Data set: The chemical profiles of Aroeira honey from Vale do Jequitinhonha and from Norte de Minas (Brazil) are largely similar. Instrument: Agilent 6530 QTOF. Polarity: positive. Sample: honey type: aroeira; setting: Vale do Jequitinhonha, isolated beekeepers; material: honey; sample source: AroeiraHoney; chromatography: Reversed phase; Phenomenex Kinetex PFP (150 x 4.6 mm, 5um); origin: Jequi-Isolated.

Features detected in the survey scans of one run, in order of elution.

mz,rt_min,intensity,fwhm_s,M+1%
372.218,10.91,9.6e2,8,-
349.101,10.91,3.4e3,59,-
261.130,10.91,1.2e3,4,-
114.064,10.91,1.0e3,3,-
943.989,10.91,1.0e3,26,-
177.089,10.91,9.8e2,7,-
440.189,10.91,9.5e2,4,-
473.833,10.91,9.2e2,13,-
347.203,10.92,3.0e3,13,-
329.174,10.92,1.9e3,7,31
504.300,10.92,1.3e3,5,-
487.275,10.92,1.3e3,4,-
253.104,10.92,1.3e3,6,-
399.145,10.92,1.0e3,9,-
104.108,10.92,1.0e3,14,-
138.102,10.92,9.6e2,8,-
363.169,10.93,1.5e3,15,-
363.108,10.93,1.1e3,3,-
149.097,10.93,1.0e3,6,-
113.966,10.94,1.5e3,4,-
271.117,10.94,1.3e3,10,-
167.106,10.94,1.3e3,9,-
483.176,10.94,1.2e3,11,-
103.055,10.94,1.1e3,7,-
117.109,10.94,9.4e2,4,-
162.116,10.94,9.2e2,4,-
393.208,10.94,9.1e2,5,-
385.147,10.95,3.1e3,11,-
318.167,10.95,2.5e3,4,-
315.155,10.95,2.1e3,9,-
427.099,10.95,1.1e3,13,-
243.942,10.95,1.1e3,24,-
308.087,10.95,1.0e3,8,-
223.065,10.95,1.0e3,10,-
327.146,10.95,9.9e2,6,-
369.151,10.95,9.6e2,10,-
116.070,10.95,8.9e2,25,-
329.171,10.96,2.0e3,12,34
344.135,10.96,1.8e3,4,-
282.113,10.96,1.5e3,5,-
198.127,10.96,1.1e3,6,-
381.145,10.96,3.4e3,131,-
293.128,10.96,2.1e3,6,-
376.087,10.96,1.5e3,3,-
175.114,10.96,1.4e3,4,-
110.070,10.96,1.3e3,42,-
387.156,10.96,1.2e3,7,-
335.141,10.96,1.0e3,3,-
124.039,10.96,1.0e3,18,-
353.303,10.96,9.8e2,31,-
273.170,10.97,3.4e3,5,-
325.102,10.97,3.2e3,4,-
245.116,10.97,2.2e3,3,-
111.045,10.97,1.5e3,24,-
203.105,10.97,1.3e3,3,-
353.153,10.97,1.2e3,18,-
205.086,10.97,1.2e3,7,-
227.108,10.97,1.0e3,5,-
257.099,10.97,1.0e3,7,-
221.118,10.97,9.8e2,3,-
122.127,10.97,9.6e2,7,-
360.112,10.98,1.2e3,4,-
360.176,10.98,1.0e3,8,-
284.125,10.98,1.0e3,5,-
167.034,10.98,8.9e2,10,-
150.127,10.99,1.7e3,40,-
414.270,10.99,1.4e3,17,-
241.067,10.99,1.4e3,5,-
283.116,10.99,1.3e3,6,-
133.065,10.99,1.0e3,6,-
256.109,10.99,1.0e3,4,-
321.130,11.00,2.3e3,4,-
187.086,11.00,2.2e3,4,-
391.288,11.00,1.5e3,10,-
317.116,11.00,1.3e3,9,-
453.343,11.00,1.2e3,4,-
261.134,11.00,1.2e3,4,-
475.328,11.00,1.1e3,6,-
179.108,11.00,9.0e2,3,-
339.143,11.00,8.9e2,4,-
129.104,11.01,1.5e3,5,-
311.141,11.01,1.1e3,18,-
348.089,11.01,1.1e3,7,-
147.116,11.01,8.8e2,5,-
112.955,11.02,2.0e3,2,-
132.103,11.02,9.9e2,6,-
207.139,11.02,9.0e2,7,-
268.067,11.02,1.3e3,5,-
355.173,11.03,2.9e3,4,-
281.137,11.03,1.3e3,5,-
122.054,11.03,1.0e3,9,-
189.127,11.03,9.3e2,7,-
371.162,11.03,8.9e2,2,-
144.046,11.04,1.5e3,6,-
391.283,11.04,1.4e3,6,-
363.116,11.04,1.3e3,12,-
186.149,11.04,1.2e3,21,-
126.949,11.04,9.5e2,4,-
376.132,11.05,1.1e3,3,-
441.799,11.05,1.1e3,3,-
209.114,11.05,1.1e3,2,-
121.098,11.05,1.1e3,5,-
280.096,11.05,9.4e2,4,-
471.178,11.05,9.4e2,13,-
344.149,11.06,2.1e3,9,-
109.072,11.06,1.2e3,5,-
245.082,11.06,1.2e3,3,-
149.114,11.06,9.8e2,7,-
109.076,11.07,1.6e3,8,-
279.159,11.07,1.4e3,23,-
167.033,11.07,1.0e3,3,-
327.139,11.07,9.4e2,3,-
151.037,11.07,9.3e2,4,-
347.205,11.07,1.5e3,8,-
309.125,11.07,1.0e3,6,-
289.126,11.08,1.3e3,17,-
335.141,11.08,1.2e3,7,-
365.112,11.09,3.2e3,5,25
397.141,11.09,3.0e3,4,-
303.122,11.09,1.9e3,3,-
179.143,11.09,1.9e3,25,-
159.083,11.09,1.8e3,24,-
111.090,11.09,1.4e3,11,-
121.102,11.09,1.1e3,7,-
144.102,11.09,1.0e3,15,-
156.138,11.09,8.8e2,3,-
387.096,11.10,2.8e3,4,-
228.067,11.10,1.3e3,5,-
351.131,11.10,1.3e3,4,-
245.134,11.10,1.0e3,5,-
217.049,11.10,9.9e2,4,-
215.128,11.10,9.6e2,6,-
151.076,11.10,9.3e2,17,-
385.148,11.11,3.6e3,7,22
351.138,11.11,1.3e3,9,-
345.150,11.11,1.1e3,6,-
203.080,11.11,1.0e3,5,-
273.220,11.11,8.9e2,6,-
285.131,11.12,2.5e3,5,-
261.129,11.12,1.6e3,8,-
221.088,11.12,1.4e3,3,-
443.803,11.12,9.0e2,10,-
201.080,11.12,1.8e3,7,-
245.138,11.12,1.2e3,4,-
179.071,11.12,1.2e3,27,-
305.098,11.12,1.1e3,7,-
146.062,11.13,1.4e3,8,-
169.139,11.13,1.2e3,5,-
289.130,11.13,1.0e3,4,-
341.155,11.13,8.8e2,4,-
247.087,11.14,1.9e3,7,-
287.146,11.14,1.8e3,9,-
217.051,11.14,1.2e3,10,-
217.108,11.14,1.1e3,14,-
221.083,11.14,9.9e2,5,-
420.202,11.16,2.3e3,9,40
148.040,11.16,1.6e3,5,-
137.096,11.16,1.2e3,11,-
169.124,11.16,1.1e3,3,-
251.130,11.16,9.6e2,7,-
133.064,11.16,9.4e2,6,-
362.217,11.17,2.6e3,5,-
657.367,11.17,2.6e3,4,46
105.070,11.17,2.4e3,6,-
340.178,11.17,2.3e3,5,44
120.044,11.17,2.1e3,4,-
445.176,11.17,1.6e3,5,-
444.245,11.17,1.3e3,6,-
415.126,11.17,1.2e3,7,-
158.063,11.17,1.0e3,4,-
120.907,11.17,8.9e2,25,-
133.927,11.18,1.7e3,62,-
162.056,11.18,1.3e3,8,-
331.176,11.18,1.2e3,6,-
348.161,11.18,1.2e3,5,-
414.273,11.18,1.1e3,2,-
239.089,11.18,1.1e3,12,-
484.182,11.18,9.2e2,8,-
151.112,11.18,2.2e3,6,-
123.117,11.18,1.7e3,11,-
267.111,11.18,1.5e3,4,-
133.101,11.18,1.3e3,6,-
141.959,11.18,1.2e3,6,-
209.118,11.18,1.1e3,6,-
387.162,11.19,1.9e3,5,-
265.023,11.19,1.4e3,13,-
122.126,11.19,1.3e3,7,-
114.092,11.19,1.3e3,18,-
153.092,11.19,1.3e3,8,-
137.965,11.19,1.2e3,9,-
517.223,11.19,1.1e3,5,-
216.979,11.19,1.0e3,31,-
283.114,11.19,9.6e2,8,-
269.134,11.19,9.5e2,7,-
202.085,11.19,9.0e2,5,-
251.088,11.20,2.5e3,5,-
459.163,11.20,2.4e3,4,-
244.942,11.20,2.3e3,43,-
315.158,11.20,1.6e3,9,-
229.139,11.20,1.4e3,9,-
371.125,11.20,1.2e3,8,-
167.036,11.20,9.6e2,8,-
143.064,11.20,9.6e2,9,-
483.176,11.21,2.4e3,7,-
165.092,11.21,2.3e3,6,-
305.063,11.21,2.1e3,5,-
243.123,11.21,1.5e3,10,-
350.100,11.21,1.4e3,4,-
361.183,11.21,1.0e3,5,-
459.217,11.21,1.0e3,5,-
270.076,11.21,9.6e2,4,-
312.123,11.22,1.6e3,5,-
353.304,11.22,1.2e3,17,-
309.131,11.22,1.1e3,5,-
182.191,11.23,1.5e3,10,-
348.089,11.23,1.1e3,12,-
369.060,11.23,1.0e3,7,-
303.118,11.23,1.0e3,4,-
111.088,11.23,1.1e3,12,-
139.074,11.23,8.9e2,11,-
161.060,11.24,1.8e3,31,-
268.065,11.24,1.4e3,12,-
110.071,11.24,1.3e3,8,-
307.111,11.24,1.2e3,6,-
133.050,11.24,9.8e2,15,-
321.134,11.25,1.3e3,5,-
271.113,11.25,9.2e2,7,-
133.062,11.25,9.2e2,5,-
350.105,11.25,9.1e2,3,-
315.153,11.26,1.5e3,6,-
121.098,11.26,1.4e3,10,-
325.119,11.26,9.5e2,3,-
118.065,11.27,1.8e3,8,-
274.171,11.27,1.5e3,5,-
313.169,11.27,1.2e3,5,-
122.131,11.27,1.2e3,8,-
261.131,11.27,1.2e3,6,-
331.106,11.27,1.0e3,8,-
391.230,11.27,1.0e3,7,-
239.125,11.28,1.5e3,9,-
109.101,11.29,3.0e3,12,-
253.107,11.29,2.1e3,6,-
144.045,11.29,1.9e3,5,-
449.790,11.29,1.6e3,43,-
287.149,11.29,1.0e3,4,-
229.141,11.29,1.0e3,4,-
111.044,11.29,9.2e2,10,-
134.892,11.29,9.0e2,6,-
375.164,11.29,8.8e2,5,-
287.146,11.29,1.4e3,7,-
253.104,11.30,2.6e3,5,-
211.065,11.30,1.7e3,12,-
317.122,11.30,1.1e3,8,-
289.126,11.30,1.0e3,7,-
111.011,11.31,1.1e3,7,-
118.918,11.32,2.8e3,10,-
391.285,11.32,1.3e3,20,-
138.100,11.32,9.6e2,14,-
146.062,11.33,1.0e3,4,-
331.113,11.33,9.4e2,3,-
267.119,11.34,3.4e3,5,-
329.172,11.34,1.9e3,11,-
401.206,11.34,1.8e3,5,-
109.075,11.34,1.5e3,16,-
227.129,11.34,1.4e3,5,-
265.025,11.34,1.3e3,5,-
111.090,11.34,1.2e3,14,-
186.147,11.34,1.2e3,7,-
277.069,11.34,1.1e3,11,-
235.094,11.34,1.0e3,3,-
119.087,11.34,9.2e2,3,-
305.155,11.34,8.8e2,5,-
271.152,11.34,2.2e3,5,-
123.081,11.34,1.3e3,3,-
417.144,11.34,1.1e3,4,-
362.690,11.34,9.7e2,4,-
141.091,11.35,1.8e3,3,-
268.067,11.35,1.2e3,5,-
201.123,11.36,1.6e3,14,-
388.162,11.36,1.5e3,6,-
370.174,11.36,9.6e2,4,-
349.184,11.36,9.3e2,5,-
362.191,11.37,3.0e3,4,-
245.078,11.37,1.2e3,14,-
305.160,11.37,1.0e3,3,-
123.115,11.37,9.5e2,6,-
384.187,11.37,9.4e2,5,-
297.130,11.37,9.2e2,8,-
446.795,11.37,9.0e2,17,-
701.393,11.38,1.4e3,4,-
141.092,11.38,1.2e3,2,-
133.065,11.38,1.1e3,6,-
209.115,11.38,9.3e2,6,-
371.160,11.39,3.0e3,4,-
116.975,11.39,1.6e3,11,-
303.148,11.39,1.3e3,12,-
347.204,11.39,1.1e3,9,-
271.114,11.39,1.0e3,7,-
110.072,11.39,9.5e2,9,-
198.127,11.39,1.9e3,24,-
414.270,11.39,1.8e3,6,-
221.069,11.39,1.7e3,5,-
177.993,11.39,1.7e3,5,-
273.005,11.39,1.2e3,6,-
402.191,11.39,1.1e3,9,-
364.116,11.39,9.6e2,4,-
597.311,11.40,3.2e3,4,34
210.968,11.40,2.8e3,4,-
255.117,11.40,2.0e3,8,-
193.016,11.40,2.0e3,4,-
369.062,11.40,1.9e3,26,-
363.115,11.40,1.8e3,9,-
262.976,11.40,1.7e3,4,-
385.082,11.40,1.7e3,4,-
178.999,11.40,1.6e3,7,-
249.074,11.40,1.6e3,4,-
261.042,11.40,1.4e3,10,-
194.119,11.40,1.3e3,4,-
575.088,11.40,1.3e3,3,-
375.073,11.40,1.3e3,2,-
369.104,11.40,1.3e3,4,-
321.095,11.40,1.1e3,3,-
441.296,11.40,1.1e3,45,-
117.989,11.40,1.1e3,6,-
316.158,11.40,1.1e3,4,-
277.101,11.40,1.0e3,8,-
351.164,11.40,1.0e3,7,-
132.101,11.40,9.0e2,11,-
379.138,11.40,9.0e2,8,-
375.148,11.41,3.4e3,4,-
537.143,11.41,2.8e3,3,-
367.141,11.41,2.6e3,4,-
220.027,11.41,2.6e3,4,-
108.057,11.41,2.5e3,6,-
237.040,11.41,1.8e3,4,-
135.116,11.41,1.2e3,26,-
451.022,11.41,1.1e3,4,-
127.979,11.41,9.6e2,3,-
167.037,11.41,9.1e2,8,-
225.017,11.42,2.7e3,5,-
217.036,11.42,2.0e3,5,-
377.089,11.42,1.5e3,4,-
236.047,11.42,1.5e3,4,-
107.049,11.42,1.5e3,8,-
488.269,11.42,1.4e3,4,-
295.113,11.42,1.4e3,3,-
427.104,11.42,1.2e3,4,-
202.126,11.42,1.1e3,9,-
503.179,11.42,1.0e3,3,-
324.974,11.42,9.9e2,5,-
311.137,11.42,9.9e2,6,-
368.067,11.42,9.6e2,10,-
397.151,11.42,9.6e2,3,-
405.168,11.42,9.4e2,7,-
313.179,11.42,8.9e2,12,-
105.035,11.43,1.5e3,12,-
287.016,11.43,1.4e3,4,-
191.002,11.43,1.3e3,4,-
209.010,11.43,1.0e3,5,-
330.173,11.43,9.8e2,16,-
305.158,11.43,9.3e2,5,-
483.168,11.44,1.7e3,4,-
174.091,11.44,1.5e3,6,-
239.088,11.44,1.3e3,3,-
393.186,11.44,1.3e3,7,-
450.213,11.44,1.3e3,8,-
494.224,11.44,1.3e3,5,-
215.126,11.44,1.0e3,8,-
141.090,11.44,9.3e2,8,-
383.194,11.45,2.2e3,4,-
450.208,11.45,1.6e3,7,-
159.082,11.45,1.3e3,13,-
245.076,11.45,1.2e3,4,-
263.091,11.45,1.2e3,6,-
401.158,11.45,1.6e3,4,-
352.098,11.45,1.3e3,9,-
384.199,11.45,1.1e3,3,-
128.143,11.45,9.4e2,26,-
339.226,11.46,1.2e3,5,-
186.149,11.47,1.1e3,18,-
348.123,11.48,1.8e3,17,-
144.044,11.48,1.6e3,6,-
279.159,11.48,1.3e3,8,-
163.074,11.49,2.5e3,9,-
119.084,11.49,1.5e3,6,-
395.202,11.49,1.3e3,11,-
261.130,11.49,1.1e3,11,-
172.039,11.50,2.0e3,9,-
150.126,11.50,1.5e3,41,-
374.149,11.50,1.2e3,3,-
149.052,11.50,2.1e3,6,-
155.106,11.50,1.6e3,6,-
111.010,11.50,1.0e3,5,-
317.192,11.50,9.7e2,12,-
152.904,11.50,9.0e2,8,-
279.155,11.51,1.7e3,7,-
149.113,11.51,1.1e3,7,-
239.091,11.52,1.1e3,18,-
194.860,11.52,9.7e2,4,-
331.105,11.53,3.1e3,5,-
